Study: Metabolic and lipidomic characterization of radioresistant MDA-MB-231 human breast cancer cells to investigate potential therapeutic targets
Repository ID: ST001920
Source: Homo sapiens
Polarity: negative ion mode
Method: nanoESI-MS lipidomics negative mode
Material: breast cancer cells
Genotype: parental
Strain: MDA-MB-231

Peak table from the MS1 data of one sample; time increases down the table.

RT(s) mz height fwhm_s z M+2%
99 883.6 2.6e3 3 - -
99 1068.8 2.1e3 3 - -
99 808.1 4.8e3 13 - -
99 606.8 3.6e3 4 - -
99 624.1 2.6e3 8 - -
99 1060.1 2.4e3 2 - -
99 538.2 5.3e3 3 - -
99 589.0 4.2e3 13 - -
99 775.7 2.9e3 5 - -
99 812.5 2.7e3 7 - -
99 556.6 2.6e3 2 - -
99 816.5 2.4e3 4 - -
99 622.1 2.4e3 7 - -
99 835.6 5.4e3 12 1 -
99 511.2 5.0e3 10 - -
99 792.5 2.3e3 5 - -
99 642.1 2.1e3 3 - -
99 561.8 5.0e3 2 - -
99 593.5 3.5e3 3 - -
99 551.1 2.9e3 3 - -
99 810.7 2.9e3 6 - -
99 641.3 2.5e3 8 - -
99 1064.7 2.4e3 2 - -
99 618.9 2.4e3 7 1 -
99 1039.3 2.1e3 4 - -
100 790.5 4.8e3 7 - -
100 864.6 3.3e3 6 1 -
100 540.2 2.9e3 5 - -
100 616.8 2.6e3 1 - -
100 861.6 3.8e3 4 - -
100 834.6 2.9e3 5 - -
100 606.2 2.7e3 3 - -
100 763.5 2.2e3 1 - -
100 607.2 4.3e3 4 - -
100 566.9 3.8e3 6 - -
100 720.6 2.2e3 1 - -
100 774.4 2.9e3 6 - -
100 615.3 2.7e3 4 - -
100 832.5 2.5e3 2 - -
100 1064.9 2.2e3 14 - -
100 888.7 4.2e3 3 - -
100 590.0 4.0e3 3 - -
100 591.2 3.2e3 6 - -
100 598.1 3.0e3 10 - -
100 630.6 2.6e3 19 - -
100 862.6 2.5e3 7 - -
100 842.5 2.2e3 7 - -
100 596.4 5.5e3 3 - -
100 615.6 3.2e3 2 - -
100 534.2 3.1e3 1 - -
100 805.2 2.4e3 4 - -
100 836.6 4.3e3 5 - -
100 759.4 3.7e3 4 - -
100 819.5 3.5e3 6 1 -
100 540.0 3.5e3 5 - -
100 580.2 3.4e3 3 - -
100 556.6 3.2e3 5 - -
100 552.2 3.1e3 6 1 -
100 617.4 3.1e3 3 - -
100 1041.5 2.9e3 3 1 -
100 592.9 2.8e3 3 - -
100 864.3 2.1e3 2 1 -
101 789.4 5.8e3 7 - -
101 578.1 5.4e3 6 1 -
101 889.5 4.2e3 2 - -
101 613.1 4.1e3 4 - -
101 611.6 3.9e3 6 - -
101 576.2 3.8e3 11 - -
101 581.8 2.8e3 3 - -
101 637.1 2.6e3 6 - -
101 582.3 5.0e3 5 - -
101 791.5 2.5e3 5 - -
101 749.6 2.2e3 5 - -
101 538.0 4.6e3 11 - -
101 775.6 3.0e3 3 - -
101 719.7 2.8e3 2 - -
101 1014.4 2.3e3 21 - -
101 539.1 5.6e3 7 - -
101 537.9 4.2e3 1 - -
101 549.1 2.4e3 8 - -
101 583.5 5.0e3 5 - -
101 557.1 4.4e3 3 - -
101 618.1 3.4e3 7 - -
101 590.4 3.1e3 1 - -
101 615.2 2.8e3 8 - -
101 1067.2 2.5e3 8 - -
101 746.5 2.5e3 4 - -
101 831.8 2.2e3 2 - -
101 811.0 2.2e3 3 1 -
101 887.8 5.3e3 1 - -
101 863.7 5.0e3 2 - -
101 818.5 4.4e3 5 - -
101 616.4 4.0e3 2 - -
101 861.6 3.7e3 3 - -
101 576.4 2.9e3 3 - -
101 633.0 2.9e3 9 - -
101 636.1 2.3e3 6 - -
101 623.1 2.2e3 13 - -
101 595.2 5.3e3 4 - -
101 640.2 3.7e3 9 - -
101 837.7 2.8e3 3 - -
101 512.4 2.7e3 6 - -
101 804.4 2.3e3 6 - -
101 621.2 2.2e3 8 - -
101 816.3 2.1e3 5 - -
102 588.6 3.3e3 4 - -
102 606.4 3.2e3 3 - -
102 581.2 2.9e3 11 - -
102 599.7 2.6e3 4 - -
102 552.5 2.3e3 1 - -
102 813.8 2.1e3 6 - -
102 628.2 2.1e3 7 - -
102 534.3 4.5e3 4 - -
102 558.3 3.4e3 3 - -
102 631.2 2.4e3 3 - -
102 758.0 3.6e3 7 - -
102 810.5 3.2e3 3 - -
102 834.4 3.0e3 2 - -
102 604.9 2.4e3 6 - -
102 484.3 2.3e3 8 - -
102 600.5 2.3e3 3 - -
102 621.1 2.2e3 7 - -
102 721.6 2.1e3 4 - -
102 568.2 5.3e3 5 1 -
102 539.3 4.3e3 1 - -
102 560.5 3.7e3 1 - -
102 551.1 3.5e3 6 - -
102 639.8 2.5e3 5 - -
102 812.4 2.3e3 8 - -
102 863.6 5.7e3 9 - -
102 609.2 5.2e3 3 - -
102 567.1 4.5e3 10 - -
102 590.1 4.2e3 4 - -
102 833.6 3.3e3 6 - -
102 626.3 2.7e3 8 - -
102 642.1 2.5e3 8 - -
102 575.5 2.3e3 7 - -
102 837.8 2.3e3 2 - -
102 1043.9 2.2e3 1 - -
102 746.8 2.2e3 1 - -
102 748.8 4.1e3 1 1 -
102 834.4 3.1e3 8 - -
102 721.6 2.7e3 3 - -
102 732.1 2.5e3 8 - -
102 606.1 2.4e3 4 - -
102 643.2 2.2e3 4 - -
102 858.5 2.1e3 3 - -
102 808.0 5.8e3 5 - -
102 789.7 4.3e3 3 - -
102 550.4 3.3e3 2 - -
102 623.3 2.6e3 4 - -
102 1040.0 2.5e3 7 - -
102 862.7 2.4e3 7 - -
102 511.4 3.6e3 1 - -
102 750.6 2.7e3 6 - -
102 1066.0 2.5e3 5 - -
102 579.8 2.4e3 1 - -
102 775.5 2.4e3 4 - -
102 619.0 2.2e3 5 - -
103 596.2 5.7e3 9 - -
103 606.7 4.5e3 6 - -
103 810.3 3.5e3 17 - -
103 632.5 3.2e3 18 - -
103 716.7 2.3e3 7 - -
103 835.8 4.3e3 4 - -
103 639.9 2.9e3 7 - -
103 832.2 2.9e3 8 - -
103 636.2 2.6e3 7 - -
103 599.3 2.6e3 7 - -
103 722.5 2.4e3 6 - -
103 719.6 3.1e3 10 - -
103 634.6 3.0e3 16 - -
103 1066.6 2.9e3 12 1 -
103 777.6 2.7e3 3 - -
103 633.4 2.7e3 5 - -
103 549.0 2.3e3 6 - -
103 553.4 2.1e3 4 - -
103 646.2 2.1e3 3 - -
103 748.6 5.2e3 4 - -
103 612.4 4.5e3 5 - -
103 758.1 4.4e3 8 - -
103 600.1 3.5e3 7 - -
103 718.6 3.4e3 6 - -
103 635.0 2.5e3 4 - -
103 638.6 2.3e3 2 - -
103 886.6 5.0e3 5 - -
103 889.7 3.4e3 7 - -
103 776.6 3.1e3 7 - -
103 510.2 3.1e3 9 - -
103 811.1 2.2e3 3 - -
103 818.5 4.3e3 6 - -
103 556.9 4.2e3 12 - -
103 556.1 2.5e3 5 - -
103 579.6 2.5e3 3 - -
103 791.4 2.4e3 8 - -
103 590.2 5.0e3 7 - -
103 611.8 5.0e3 10 - -
103 807.6 4.9e3 4 - -
103 510.1 3.1e3 3 - -
103 615.1 3.0e3 12 - -
103 1042.6 2.6e3 5 - -
103 1064.8 2.5e3 16 - -
103 533.4 2.4e3 4 - -
104 538.4 4.4e3 2 - -
104 836.6 3.7e3 3 - -
104 567.5 3.5e3 4 - -
104 588.5 3.1e3 3 - -
104 630.2 2.7e3 8 - -
104 1066.5 2.7e3 6 - -
104 538.6 5.0e3 5 - -
104 550.1 3.6e3 10 - -
104 591.3 3.4e3 10 - -
104 600.1 3.2e3 4 - -
104 626.2 3.0e3 8 1 -
104 1039.5 2.2e3 12 - -
104 1041.7 2.1e3 1 - -
104 806.8 3.3e3 8 - -
104 614.5 2.8e3 8 - -
104 722.7 2.4e3 5 - -
104 776.8 2.3e3 3 - -
104 804.7 2.2e3 3 - -
104 509.1 5.5e3 4 - -
104 819.4 2.9e3 10 1 -
104 883.6 2.7e3 7 - -
104 595.3 5.5e3 6 - -
104 747.4 5.0e3 2 - -
104 578.4 4.3e3 1 - -
104 790.5 3.7e3 4 - -
104 597.2 3.7e3 9 - -
104 1064.2 2.5e3 5 - -
104 569.1 2.1e3 1 - -
104 807.2 4.6e3 4 - -
104 576.1 3.7e3 3 - -
104 805.3 3.1e3 1 - -
104 533.1 2.8e3 12 - -
104 762.5 2.8e3 7 - -
104 1062.2 2.2e3 8 - -
104 1062.5 2.2e3 7 - -
104 548.2 2.1e3 8 - -
104 612.2 5.6e3 12 - -
104 617.1 3.4e3 8 - -
104 773.6 2.4e3 11 - -
104 590.4 5.0e3 2 - -
104 588.0 4.7e3 8 - -
104 576.4 3.4e3 4 - -
105 757.9 3.3e3 1 - -
105 750.6 3.0e3 3 1 -
105 622.1 2.5e3 6 - -
105 641.1 2.1e3 6 - -
105 534.4 5.8e3 2 - -
105 748.6 4.7e3 3 - -
105 1038.0 2.7e3 5 - -
105 1040.2 2.3e3 2 - -
105 777.5 2.2e3 8 - -
105 638.9 2.1e3 1 - -
105 807.4 5.1e3 7 - -
105 608.6 4.7e3 2 - -
105 614.0 4.3e3 5 - -
105 552.1 3.2e3 2 - -
105 783.8 2.9e3 10 - -
105 1089.5 2.2e3 4 - -
105 570.4 2.1e3 5 - -
105 747.7 5.4e3 5 - -
105 888.6 4.3e3 7 - -
105 864.8 3.2e3 3 - -
105 1040.5 2.7e3 9 - -
105 805.8 2.6e3 1 - -
105 549.9 2.5e3 1 - -
105 744.7 2.3e3 4 - -
105 812.6 2.3e3 4 1 -
105 628.2 2.1e3 5 - -
105 511.1 4.7e3 8 1 -
105 616.5 3.4e3 2 - -
105 759.1 3.2e3 5 - -
105 775.6 3.0e3 6 - -
105 837.5 2.9e3 6 1 -
105 774.5 2.8e3 12 - -
105 862.6 2.7e3 6 - -
105 617.4 2.5e3 2 - -
105 569.0 2.3e3 4 - -
105 578.1 5.6e3 8 - -
105 634.3 3.0e3 4 - -
105 809.4 2.9e3 5 - -
105 883.6 2.6e3 8 - -
105 746.8 2.4e3 1 - -
105 1088.3 2.2e3 6 - -
105 732.7 2.1e3 1 - -
105 590.9 3.3e3 4 - -
105 888.3 2.4e3 1 - -
105 616.1 5.2e3 9 - -
105 889.7 3.7e3 2 - -
105 575.9 3.3e3 3 - -
105 551.0 3.3e3 7 - -
105 762.3 2.7e3 11 - -
105 615.0 2.4e3 2 - -
106 556.9 4.0e3 9 - -
106 508.7 3.3e3 3 - -
106 864.6 3.0e3 8 - -
106 834.8 2.8e3 3 - -
106 596.4 5.1e3 3 - -
106 613.1 4.4e3 8 - -
106 813.2 2.3e3 3 - -
106 757.3 2.2e3 2 - -
106 835.2 3.7e3 3 - -
106 813.5 2.1e3 9 - -
106 551.1 2.3e3 1 - -
106 863.6 5.6e3 5 - -
106 558.1 3.8e3 8 - -
106 805.6 3.6e3 8 - -
106 630.3 2.8e3 5 - -
106 819.5 2.7e3 3 - -
106 549.2 2.5e3 4 - -
106 1063.8 2.4e3 5 - -
106 569.4 2.3e3 1 - -
106 1088.5 2.1e3 4 - -
106 861.6 4.3e3 5 - -
106 577.4 3.5e3 6 - -
106 1040.5 2.6e3 10 - -
106 631.0 2.5e3 4 - -
106 722.6 2.3e3 6 - -
106 1068.3 2.2e3 13 - -
106 567.4 3.9e3 2 - -
106 577.2 3.3e3 10 - -
106 722.4 2.1e3 3 - -
106 567.1 4.5e3 11 - -
106 582.0 3.4e3 2 - -
106 636.6 2.3e3 4 - -
106 637.1 2.2e3 6 - -
106 816.4 2.2e3 7 1 -
106 626.5 2.1e3 1 - -
106 732.4 2.1e3 7 - -
107 787.7 5.6e3 2 - -
107 607.0 4.6e3 8 - -
107 550.1 4.1e3 7 - -
107 589.9 3.9e3 3 - -
107 589.3 3.5e3 5 - -
107 809.9 3.5e3 4 - -
107 540.2 3.1e3 10 - -
107 615.1 3.0e3 8 - -
107 557.9 2.7e3 1 - -
107 598.2 2.6e3 9 - -
107 792.5 2.5e3 7 - -
107 1012.6 2.2e3 4 - -
107 886.6 5.3e3 5 - -
107 790.4 3.9e3 6 - -
107 618.0 3.0e3 9 - -
107 812.3 2.3e3 9 - -
107 818.9 2.1e3 1 - -
107 863.0 2.1e3 2 - -
107 609.6 4.8e3 14 - -
107 509.7 3.2e3 2 - -
107 746.5 2.6e3 6 - -
107 630.0 2.4e3 8 - -
107 886.7 4.8e3 4 - -
107 761.5 4.8e3 3 - -
107 750.6 3.0e3 3 - -
107 832.3 2.9e3 13 - -
107 533.3 2.7e3 6 - -
107 597.6 2.7e3 7 - -
107 595.2 5.5e3 5 - -
107 757.9 4.0e3 4 - -
107 567.8 3.4e3 3 - -
107 889.6 3.0e3 5 1 -
107 1065.6 2.8e3 2 - -
107 832.6 2.2e3 10 - -
107 804.5 2.2e3 4 - -
107 512.5 2.1e3 2 - -
107 749.8 2.1e3 1 - -
107 718.7 4.2e3 4 - -
107 818.4 3.9e3 5 1 -
107 557.2 3.9e3 4 - -
107 595.9 3.7e3 5 - -
107 598.3 2.8e3 5 - -
107 512.3 2.4e3 6 - -
107 790.1 2.2e3 1 - -
107 582.5 5.4e3 3 - -
107 864.6 3.3e3 5 - -
107 632.6 2.5e3 5 - -
108 588.0 4.6e3 9 - -
108 580.2 3.4e3 5 - -
108 792.4 2.5e3 4 - -
108 599.2 2.2e3 3 - -
108 745.6 2.2e3 5 - -
108 600.9 2.2e3 9 - -
108 748.6 4.5e3 4 - -
108 590.8 3.2e3 5 - -
108 557.9 2.6e3 2 - -
108 1064.4 2.3e3 3 - -
108 766.5 2.1e3 8 - -
108 610.2 5.8e3 6 - -
108 836.5 4.4e3 4 - -
108 861.6 4.4e3 3 - -
108 576.0 3.8e3 7 - -
108 821.6 2.1e3 7 - -
108 592.2 4.9e3 11 - -
108 560.5 3.5e3 1 - -
108 870.6 2.4e3 1 - -
108 742.6 2.2e3 2 - -
108 484.4 2.1e3 6 - -
108 593.2 3.6e3 12 - -
